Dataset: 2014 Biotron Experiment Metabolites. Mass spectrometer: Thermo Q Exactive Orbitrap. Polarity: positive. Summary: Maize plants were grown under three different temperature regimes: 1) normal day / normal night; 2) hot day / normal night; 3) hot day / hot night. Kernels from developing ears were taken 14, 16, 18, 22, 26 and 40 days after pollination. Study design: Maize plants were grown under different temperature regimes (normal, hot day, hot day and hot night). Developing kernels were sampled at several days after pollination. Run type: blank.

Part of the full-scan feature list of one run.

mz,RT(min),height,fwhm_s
159.0133,0.98,8.0e5,11
168.0137,1.05,7.4e5,14
144.9977,1.05,6.3e5,10
130.9822,1.13,7.1e5,10
153.9980,1.13,6.6e5,9
102.0345,1.90,7.8e5,1
102.9709,2.54,2.6e6,117
102.9709,2.77,2.5e6,3
102.9709,2.89,2.6e6,9
102.0345,3.02,7.2e5,2
102.9709,3.34,2.7e6,26
141.9590,3.70,2.4e6,325
102.9709,3.76,2.8e6,11
102.9709,3.86,2.8e6,6
159.9695,3.87,3.6e6,313
99.0040,4.28,7.2e5,280
136.9535,4.34,2.4e6,280
164.9483,4.34,7.6e5,273
102.9709,4.38,3.0e6,34
102.0345,4.65,5.7e5,1
102.9709,4.65,3.1e6,18
102.9709,4.78,3.1e6,8
102.9708,4.92,3.0e6,6
148.9762,5.05,2.3e6,249
120.9813,5.05,3.2e6,264
118.9431,5.11,1.7e6,282
144.9613,5.22,9.2e5,256
116.9666,5.26,2.3e6,272
126.9986,5.26,1.1e6,261
84.9604,5.26,1.0e6,295
130.9654,5.26,7.1e5,254
102.9709,5.26,3.2e6,28
166.9865,5.39,1.0e6,223
102.9709,5.47,3.1e6,16
153.9562,5.58,8.0e5,160
135.9457,5.58,6.7e5,161
98.9849,5.73,7.5e5,528
99.5317,5.76,3.4e6,10
88.0239,5.76,2.1e6,306
184.9859,5.78,8.3e5,325
